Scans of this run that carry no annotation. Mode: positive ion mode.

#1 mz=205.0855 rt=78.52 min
188.1266	12
187.2043	29
170.0190	9
163.9748	24
149.0874	100
147.0951	10
145.1470	17
143.0913	8
135.1098	22
130.9915	6

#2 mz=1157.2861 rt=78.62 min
1140.4967	72
1139.0844	100
1099.7507	32
1059.4056	55
851.3138	22
837.9540	57
808.6954	60
739.6417	23
525.7228	24
370.3780	23

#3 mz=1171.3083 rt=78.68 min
1154.7422	61
1153.6779	100
1152.7991	42
1141.1562	48
1111.6414	22
1074.2523	32
1069.2535	26
1049.3091	22
919.7609	21
541.3054	29

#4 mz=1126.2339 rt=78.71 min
1118.3527	24
1110.2726	75
1109.3057	100
1100.9105	18
1084.2263	15
987.6294	18
860.9050	23
859.3069	20
842.8701	23
815.1674	14

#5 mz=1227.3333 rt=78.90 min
1211.2235	6
1210.5031	100
1209.6427	21
1166.2708	5
1139.2437	4
996.5918	4
877.9388	4
746.5134	4
539.0525	4
470.4962	4

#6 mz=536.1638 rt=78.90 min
503.1063	11
476.8689	36
417.8560	14
415.0353	53
359.0273	15
344.9755	11
299.0609	100
281.0503	60
167.0550	11
149.0445	41

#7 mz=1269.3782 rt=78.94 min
1252.5167	100
1251.2527	42
1226.1873	14
1216.0503	12
1210.4490	18
1118.6428	13
873.8917	17
694.7219	14
666.8378	18
470.5170	12

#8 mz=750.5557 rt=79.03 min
626.5813	15
487.3473	9
387.2878	56
364.2602	10
361.2746	12
185.0763	19
184.0727	100
164.0956	8
146.9824	11
95.0845	9

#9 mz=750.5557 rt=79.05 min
733.7352	32
732.6926	70
707.6328	15
626.6614	39
609.7004	15
392.3408	27
390.3433	89
387.3312	40
365.4531	14
364.3585	100

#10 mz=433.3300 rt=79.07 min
416.3153	36
415.3394	54
322.9597	77
320.9514	100
319.0884	21
289.1508	56
275.1289	55
141.0786	31
127.0950	33
85.1180	22

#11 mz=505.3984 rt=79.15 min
496.9451	22
488.3201	19
487.4712	100
447.1686	13
445.2993	19
417.1480	15
355.1553	9
283.0444	23
282.1803	6
281.0629	11

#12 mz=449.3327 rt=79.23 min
433.1758	16
431.4347	100
391.3320	18
309.3141	16
308.2557	18
291.1502	60
290.2101	58
289.2816	18
142.1097	42
141.0696	40

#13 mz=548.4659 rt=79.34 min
531.5103	85
530.6073	100
513.3792	28
512.5460	12
490.4234	13
489.5524	16
488.3283	17
472.3964	13
471.4029	12
306.2877	13

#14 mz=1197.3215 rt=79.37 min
1180.3801	89
1179.5468	100
1154.3783	31
1139.6522	32
1137.5940	35
1120.8928	24
1092.0674	23
1052.9712	41
1014.2181	23
839.6937	52

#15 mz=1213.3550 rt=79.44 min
1196.3848	23
1195.4603	100
1184.9092	43
1172.5886	24
1154.0642	42
1153.1726	22
1131.4728	43
1115.3470	29
858.4923	26
743.0035	26

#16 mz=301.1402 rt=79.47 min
283.2670	100
273.3069	10
265.2996	10
255.2434	13
245.0817	8
243.2719	9
242.1899	8
241.1977	12
229.1829	15
227.2660	8

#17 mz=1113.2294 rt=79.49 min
1095.4250	100
1086.6637	15
1084.3982	19
1071.5088	12
1067.5809	15
1053.2125	16
1012.0529	19
690.8760	12
630.5422	19
605.7787	13

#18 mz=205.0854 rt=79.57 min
188.0653	78
187.1767	94
177.9870	11
162.1259	9
149.1960	100
147.1044	12
145.1549	9
143.1641	12
135.1407	11
95.1287	13

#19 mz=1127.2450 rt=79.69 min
1118.4637	18
1110.5249	34
1109.6172	100
1029.9747	22
1026.8010	15
819.9044	22
779.6215	14
729.0490	17
605.2240	15
544.2987	12

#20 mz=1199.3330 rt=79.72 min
1181.3541	100
1169.7523	60
1139.2485	44
921.5938	52
914.9034	34
808.7789	35
793.7214	38
670.7800	34
627.8624	60
370.1990	36

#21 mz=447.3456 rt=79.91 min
431.1243	7
307.1947	30
289.1272	100
149.0175	7
141.1008	72
99.0860	16
85.1201	20

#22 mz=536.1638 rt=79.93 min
476.8693	34
417.8560	15
415.0356	55
359.0276	15
344.9757	13
299.0610	100
281.0504	61
221.0838	10
167.0550	12
149.0445	42

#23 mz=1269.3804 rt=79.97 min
1252.5948	100
1251.3726	23
1236.0261	4
1234.6683	7
1197.6743	9
1144.1665	6
1081.0487	5
1055.1558	4
985.0740	6
680.8310	8

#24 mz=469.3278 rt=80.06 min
461.1824	14
452.3808	75
451.4406	100
450.6675	20
425.4026	10
423.3615	10
409.3485	41
395.3451	10
385.3289	12
329.3454	94

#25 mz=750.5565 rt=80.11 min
732.8713	100
714.8868	18
707.7329	23
652.6945	13
626.7588	27
609.6415	15
392.3903	19
390.3195	71
387.3377	21
364.3166	73

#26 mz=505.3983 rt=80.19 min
496.9137	13
489.3473	11
488.4325	19
487.4844	100
447.4745	20
445.3997	25
417.1992	16
363.3361	9
283.0871	15
281.0504	19

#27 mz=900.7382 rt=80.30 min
884.0167	16
883.0585	35
882.2843	10
865.9042	7
841.8523	17
815.6877	11
715.7424	19
603.8372	9
601.6717	20
184.0148	100

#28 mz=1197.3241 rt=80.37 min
1179.3807	100
1169.9908	19
1153.3522	19
1139.6921	27
1061.3124	27
994.8322	17
937.8923	23
912.7174	17
869.4673	18
594.0495	28

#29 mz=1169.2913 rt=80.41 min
1160.8392	29
1152.3402	26
1151.4790	100
1121.3151	26
1110.0269	18
1109.2101	27
1097.7449	17
1087.2443	17
1082.8529	24
810.8838	19

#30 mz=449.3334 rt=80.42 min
433.2343	20
432.3190	21
431.3803	100
389.3869	26
309.2368	31
291.1457	62
290.1987	80
289.1432	37
142.1510	45
141.0681	58

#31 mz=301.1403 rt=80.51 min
301.1407	100
294.8282	5
282.3136	3
277.8233	8
264.7575	2
260.9359	2
260.8666	2
241.9432	3
240.2317	23
134.9984	2

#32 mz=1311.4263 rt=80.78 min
1294.6368	100
1293.3357	5
1253.3292	11
1238.4222	5
1226.5177	7
1212.8007	7
1150.4335	5
888.9802	5
831.7354	4
706.6199	5

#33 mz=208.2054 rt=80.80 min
208.2053	100
166.1591	1

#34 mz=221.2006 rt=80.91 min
203.1631	100
193.1524	16
180.1142	14
179.1387	12
177.1756	20
175.1353	19
165.1873	14
163.1815	14
161.1135	17
119.1331	6

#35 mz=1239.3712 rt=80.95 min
1224.5066	55
1223.3959	100
1205.1803	27
1193.4894	25
1181.2338	27
1156.6189	28
1025.0742	26
930.0779	19
905.7417	22
892.8427	30

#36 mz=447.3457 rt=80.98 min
431.1614	5
307.2199	37
289.8080	5
289.0910	100
149.0063	6
141.1057	86
99.0904	19
85.0840	20

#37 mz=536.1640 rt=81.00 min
476.8690	34
417.8558	16
415.0354	55
359.0275	17
344.9754	15
299.0609	100
281.0504	62
221.0837	10
167.0549	13
149.0445	44

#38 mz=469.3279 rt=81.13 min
460.9952	10
452.4252	58
451.4173	86
433.4780	18
411.4538	10
410.3509	9
409.4409	37
408.7462	15
329.2291	100
296.2939	9

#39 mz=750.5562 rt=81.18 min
733.5990	17
732.6635	100
665.6321	19
626.8204	43
609.6633	21
392.4083	18
390.3979	51
387.3854	50
364.4000	68
184.0448	17

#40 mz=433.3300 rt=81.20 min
416.3356	29
415.3664	37
322.9043	78
320.9193	100
293.2203	18
289.1183	49
275.0962	47
141.1834	39
127.0592	34
85.0005	20

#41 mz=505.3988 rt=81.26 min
496.8537	27
488.7784	21
487.5952	100
459.5178	14
447.4462	12
445.4198	24
417.2191	16
355.2122	13
283.1593	18
281.1542	19

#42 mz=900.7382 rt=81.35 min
883.7914	35
882.7905	27
882.1140	7
856.8839	11
841.8016	18
840.7692	12
603.8879	7
601.6293	13
581.7284	7
184.0034	100

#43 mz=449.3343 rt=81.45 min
432.4373	25
431.3903	100
413.4297	16
309.3225	18
308.2256	19
291.2035	58
290.2684	53
289.2551	26
142.1140	40
141.0801	41

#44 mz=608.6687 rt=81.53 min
591.7789	30
590.8138	100
352.4594	23
296.3732	20

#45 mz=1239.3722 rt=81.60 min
1230.2548	59
1221.4392	100
1181.5651	47
1166.8519	45
1151.3333	30
1127.7234	32
1099.0757	32
965.7219	29
964.4835	30
300.3732	43

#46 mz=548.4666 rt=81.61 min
499.7057	45
330.7640	34
202.1178	32
171.1376	39
157.8475	32
133.0865	100
120.9953	94
106.8991	36
105.9151	35
91.0699	32

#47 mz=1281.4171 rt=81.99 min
1265.5691	45
1264.5677	62
1252.2085	74
1237.8676	46
1225.7114	55
1223.0769	100
1132.6477	42
1070.0913	57
1029.8538	50
993.9796	43

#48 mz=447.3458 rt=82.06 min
431.0013	7
307.1698	32
289.0795	100
148.9966	5
141.0687	69
99.0753	17
85.0824	20

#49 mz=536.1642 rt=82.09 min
476.8693	29
417.8561	15
415.0354	56
359.0275	16
344.9755	13
299.0610	100
281.0504	59
221.0839	10
167.0550	13
149.0445	44

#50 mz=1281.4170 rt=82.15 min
1272.1201	49
1264.4536	100
1263.8275	55
1235.7596	43
1227.4661	29
1221.4014	32
1201.8910	29
1029.1465	27
985.2158	27
631.9299	39

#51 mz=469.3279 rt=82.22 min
460.9818	12
452.3861	49
451.4611	77
450.5171	13
411.3225	11
410.2195	14
409.4122	28
330.2432	8
329.1927	100
213.1324	8

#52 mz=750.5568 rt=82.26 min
732.6375	100
715.6102	16
707.6757	21
690.7809	24
626.6736	58
609.6672	19
390.4338	73
387.2891	37
364.3562	66
361.3644	16

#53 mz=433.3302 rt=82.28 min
416.3432	26
415.3686	36
322.9029	82
320.9199	100
293.3131	14
289.1646	48
275.1177	45
141.1509	31
127.0629	39
85.0510	17

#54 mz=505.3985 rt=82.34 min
496.9210	38
489.1652	10
488.4590	14
487.4699	100
447.4767	20
445.3935	17
417.2216	16
355.2006	13
283.1301	25
281.1539	10

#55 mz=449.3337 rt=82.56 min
433.1576	21
432.4178	28
431.4092	100
389.2369	25
309.3259	34
308.2837	28
291.2003	72
290.2530	60
142.1062	40
85.1016	22

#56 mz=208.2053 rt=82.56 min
208.2053	100
166.1586	1

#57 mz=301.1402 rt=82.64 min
284.2083	62
283.2120	100
259.2027	25
255.2043	14
243.1989	11
241.1801	33
240.2783	28
239.1029	12
227.1069	22
217.1398	14

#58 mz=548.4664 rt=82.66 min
419.9292	57
405.8266	48
384.2672	48
369.3807	50
298.8436	50
239.7410	60
224.1172	47
171.2157	46
133.0859	100
129.9541	49

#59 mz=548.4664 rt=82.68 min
531.6235	100
530.4708	91
512.6140	10
490.3971	13
489.4563	11
488.4449	16
475.4179	78
461.3940	10
419.4840	14
306.2397	9

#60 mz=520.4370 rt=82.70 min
504.2750	10
503.4040	100
502.5558	44
485.2298	8
462.3859	9
461.6880	5
460.2608	12
434.9520	5
371.2507	18
281.2303	4

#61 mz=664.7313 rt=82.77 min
647.8260	29
646.8575	53
629.7448	6
608.5078	100
607.5773	14
552.4382	16
551.3750	3
352.4182	20

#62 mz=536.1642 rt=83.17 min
476.8696	28
417.8563	14
415.0359	54
359.0280	15
344.9760	13
299.0612	100
281.0507	60
221.0840	11
167.0552	12
149.0447	43

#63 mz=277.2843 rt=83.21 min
259.1671	12
235.1606	3
221.1261	3
202.9580	4
146.0690	100
132.1062	45

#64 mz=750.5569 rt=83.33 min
733.7914	26
732.7220	100
707.5894	26
690.8035	25
665.5024	17
626.7475	45
609.6945	19
390.3977	43
387.2889	37
364.3099	85

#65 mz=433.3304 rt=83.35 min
210.9494	13
208.9524	12
98.9840	100

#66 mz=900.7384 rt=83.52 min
883.8889	25
882.9702	24
882.1597	9
841.9104	19
840.9518	14
715.7804	7
636.7405	10
603.7545	9
601.5214	8
183.9981	100

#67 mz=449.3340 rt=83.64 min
432.4776	24
431.4426	100
389.2831	26
309.3080	28
308.2990	19
291.2507	70
290.2460	49
289.0739	34
141.1778	58
99.1104	26

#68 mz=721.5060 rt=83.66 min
704.8063	57
703.7274	100
702.7932	22
685.7450	17
663.6052	15
661.6268	37
636.4541	20
606.7584	22
595.4979	20
184.1404	39

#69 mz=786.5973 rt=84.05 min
769.8545	5
768.9607	19
768.0071	4
728.7001	3
727.6426	7
726.7527	5
701.4229	4
645.7207	3
601.5994	4
183.9675	100

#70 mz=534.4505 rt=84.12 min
525.5829	16
517.4335	41
516.5333	100
477.5439	13
476.3225	16
475.0808	30
474.2791	17
449.4139	13
416.1552	13
385.1790	18

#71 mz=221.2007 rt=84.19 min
204.0399	5
203.1442	100
193.1562	15
179.1185	14
175.2258	17
165.1349	15
161.9649	4
161.1229	13
147.1798	3
119.0575	3

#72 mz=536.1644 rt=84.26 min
476.8698	37
417.8564	18
415.0360	54
359.0281	17
344.9761	14
299.0613	100
281.0508	63
221.0841	10
167.0553	12
149.0447	44

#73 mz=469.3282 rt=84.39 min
461.0429	11
452.3907	39
451.4461	46
427.3320	8
411.3808	9
410.2816	7
409.3265	28
329.1625	100
213.0497	11
171.0311	9

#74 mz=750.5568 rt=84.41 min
733.6906	17
732.6938	100
691.6932	9
626.6476	33
609.6768	15
392.4340	18
390.3378	37
387.3270	19
364.3577	52
361.3804	10

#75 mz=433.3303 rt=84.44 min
210.9496	14
208.9527	12
98.9840	100

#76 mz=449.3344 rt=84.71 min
433.2866	22
432.4385	21
431.4288	100
391.3218	16
309.3324	29
308.3394	19
291.2798	56
290.2664	44
141.1451	47
85.0707	21

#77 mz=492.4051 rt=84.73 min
483.4548	13
475.3765	52
457.4148	9
447.3885	100
434.4124	26
433.4661	9
432.3550	13
431.5158	15
405.3229	9
343.2084	18

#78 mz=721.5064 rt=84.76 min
704.6814	44
703.6617	100
702.8043	25
678.6010	19
661.1715	34
636.2871	24
606.6622	36
595.4504	23
533.4706	20
184.0383	55

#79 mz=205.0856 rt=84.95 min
188.0365	43
187.1182	100
177.1039	25
164.0027	17
163.1303	22
161.0367	14
149.0848	76
145.1084	20
123.1652	12
109.0623	27

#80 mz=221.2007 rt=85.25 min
204.1126	5
203.1783	100
180.0450	5
179.1941	18
177.2019	6
163.1703	12
161.1078	15
137.0741	7
118.1462	15
109.0751	10

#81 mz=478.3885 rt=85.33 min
437.8601	3
419.8512	100
418.8544	8
360.8375	38
322.9135	34
304.9032	14
281.9107	4
263.8999	6

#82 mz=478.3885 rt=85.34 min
461.3733	75
460.4359	100
447.4995	11
442.4138	13
433.4828	20
420.3995	22
419.4915	31
418.3204	30
404.8223	12
360.9477	10

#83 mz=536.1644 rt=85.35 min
476.8691	34
417.8560	15
415.0355	52
359.0275	16
344.9756	12
299.0609	100
281.0504	59
221.0838	11
167.0550	12
149.0445	43

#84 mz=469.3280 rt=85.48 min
460.9440	11
452.4399	33
451.4670	77
427.4010	10
409.2521	32
384.2367	7
367.2751	7
337.2964	7
330.2286	9
329.2147	100

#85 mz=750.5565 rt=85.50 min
733.6256	26
732.6259	75
707.5670	23
690.6019	20
626.6912	62
392.4060	26
390.2465	56
387.2291	38
364.2818	100
361.2940	20

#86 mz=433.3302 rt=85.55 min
320.9195	4
212.9462	3
210.9496	26
208.9525	20
149.0227	4
98.9840	100

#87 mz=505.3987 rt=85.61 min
496.9133	35
488.4369	21
487.5117	100
469.4167	10
447.3880	12
445.4834	30
429.4365	9
417.3768	14
283.0104	20
281.0933	10

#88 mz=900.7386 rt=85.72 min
883.9926	41
883.0641	32
841.8340	21
840.6382	16
815.5404	14
780.7043	10
717.0984	9
715.6796	22
603.6494	20
184.0824	100

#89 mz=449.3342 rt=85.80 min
433.2157	14
432.3546	16
431.4307	100
389.3596	21
309.3357	17
308.2932	19
291.2912	60
290.2404	50
289.3201	31
142.1416	38

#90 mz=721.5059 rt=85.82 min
704.5126	41
703.6848	100
702.8265	26
663.5682	26
662.7196	24
661.6031	67
606.6996	34
597.6106	48
595.4828	42
184.1191	73

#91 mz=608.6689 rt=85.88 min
591.7675	36
590.7922	100
552.5055	4
353.3957	4
296.3574	18

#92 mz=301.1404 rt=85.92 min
284.2738	38
283.2534	100
271.1735	10
266.2160	16
255.2227	12
245.3092	22
242.2303	15
241.1330	23
213.2508	12
149.1689	17

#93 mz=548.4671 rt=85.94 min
440.7661	58
341.7111	68
305.1273	96
162.0304	62
153.1626	62
133.0855	100
111.1165	82
92.8823	58

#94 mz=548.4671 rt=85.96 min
532.1042	16
531.4293	94
530.5859	100
529.7300	17
490.4979	17
489.3969	26
488.2855	33
475.4860	86
474.8426	28
419.4881	11

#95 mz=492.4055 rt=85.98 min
483.7686	12
475.3482	39
474.5344	85
456.4097	9
447.4892	100
446.8509	12
433.3135	15
432.3088	18
405.3669	10
343.2174	23

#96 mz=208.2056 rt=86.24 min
208.2640	1
208.2548	1
208.2457	1
208.2368	1
208.2053	100
208.1689	59
208.1353	2
208.0995	1
207.2014	2
207.1838	14

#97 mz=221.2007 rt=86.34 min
204.0137	14
203.1230	100
179.1827	18
177.1902	14
175.2044	19
165.1684	24
163.1272	18
162.0747	13
161.1275	22
151.1819	12

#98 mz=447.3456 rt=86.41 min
431.1083	7
307.1989	31
289.7482	4
289.0992	100
148.9895	7
141.0786	68
99.0656	18
85.0820	21

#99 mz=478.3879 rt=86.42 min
419.8515	100
418.8544	19
360.8380	30
359.8419	4
322.9139	33
320.9173	3
304.9037	15
263.9009	4

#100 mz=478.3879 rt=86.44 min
469.7316	20
461.2783	64
460.4464	100
443.3494	12
442.4205	12
433.3870	17
420.1652	28
419.2276	19
418.1923	35
393.2429	14

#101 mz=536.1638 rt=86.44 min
503.1063	12
476.8691	54
417.8560	22
415.0354	57
359.0274	16
344.9756	11
299.0609	100
281.0503	60
167.0550	12
149.0445	42

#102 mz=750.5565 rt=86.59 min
732.7139	100
690.4115	29
652.7437	36
626.7174	66
609.5834	28
392.4411	36
390.3132	52
387.3440	45
364.2419	72
361.3881	26

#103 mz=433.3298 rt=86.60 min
320.9177	5
210.9496	27
208.9525	19
149.0226	4
98.9840	100

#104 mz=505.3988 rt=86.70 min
496.9787	44
488.3364	24
487.4783	100
447.3665	8
445.4966	14
417.3055	17
379.2372	8
341.0988	9
283.1220	15
282.1101	9

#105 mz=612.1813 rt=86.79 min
417.0330	12
357.0665	100
356.0695	37
355.0690	59
299.0609	14
287.0062	11
285.0087	14
239.0941	14
221.0837	24
149.0445	17

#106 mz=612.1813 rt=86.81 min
595.3987	10
594.7094	9
593.6898	5
579.2330	8
373.0958	5
357.0853	100
356.0704	38
355.1028	65
283.1987	6
221.1046	4

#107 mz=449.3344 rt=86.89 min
433.2641	18
432.5112	36
431.3880	100
389.3613	22
309.3187	29
291.1714	61
290.2127	61
289.2630	37
142.1699	47
85.1193	25

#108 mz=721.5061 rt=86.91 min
704.5851	41
703.6655	100
702.6891	36
663.4612	18
661.3662	31
606.6740	60
597.6494	14
595.5126	36
437.3220	17
184.0339	50

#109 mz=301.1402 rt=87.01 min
291.9411	19
284.2448	67
283.3005	100
259.1907	19
255.2308	49
240.2770	100
239.2390	19
235.2983	17
212.1803	15
203.1990	15

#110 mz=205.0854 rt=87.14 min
188.1422	16
187.1222	84
177.1701	9
164.0040	9
163.1644	21
149.1103	100
147.0801	27
145.1799	23
135.1685	30

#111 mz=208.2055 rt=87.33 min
208.2549	1
208.2455	1
208.2369	1
208.2054	100
208.1690	62
208.1350	2
208.1208	1
208.0999	2
207.2013	2
207.1839	15

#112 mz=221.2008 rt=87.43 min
203.9911	9
203.2045	100
193.1039	7
179.9678	6
179.0517	16
177.1518	12
175.2128	23
163.2096	16
161.1467	22
118.0907	12

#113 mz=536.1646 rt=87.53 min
503.1062	12
476.8692	55
417.8560	21
415.0356	60
359.0278	16
344.9755	12
299.0611	100
281.0505	61
167.0551	11
149.0446	41

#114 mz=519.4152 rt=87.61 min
503.3653	14
502.5836	25
501.4192	100
483.4899	10
475.2085	13
461.1696	18
460.2127	7
459.2175	25
457.4097	8
281.2009	7

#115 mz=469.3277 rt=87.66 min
460.9961	7
452.4536	33
451.3912	68
450.4813	15
427.3406	9
411.3305	14
409.3561	19
385.3183	8
330.1779	11
329.2252	100

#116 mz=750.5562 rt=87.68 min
733.8690	22
732.6349	100
707.5995	24
665.3219	19
652.7679	23
626.7385	46
390.2733	52
387.2771	44
364.3003	59
361.3263	18

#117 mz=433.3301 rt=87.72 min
416.2946	22
415.3970	37
322.9714	64
320.9807	100
318.9823	13
293.2570	11
289.1560	33
275.1761	36
141.0523	20
127.1324	26

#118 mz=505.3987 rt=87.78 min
497.2038	30
488.3756	19
487.4819	100
463.4099	14
447.3857	18
445.3828	17
417.1727	17
283.1013	13
281.1314	19
221.1342	13

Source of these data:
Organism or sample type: Homo sapiens
Instrument: LTQ Orbitrap Velos
Preparation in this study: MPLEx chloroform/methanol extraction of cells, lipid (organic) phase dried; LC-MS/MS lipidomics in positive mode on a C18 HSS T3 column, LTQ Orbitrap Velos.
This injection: treatment: mock infection (control); material: primary lung fibroblasts; method: lipidomics LC-MS/MS, HSST3 column, positive mode; time: 48 h
Title: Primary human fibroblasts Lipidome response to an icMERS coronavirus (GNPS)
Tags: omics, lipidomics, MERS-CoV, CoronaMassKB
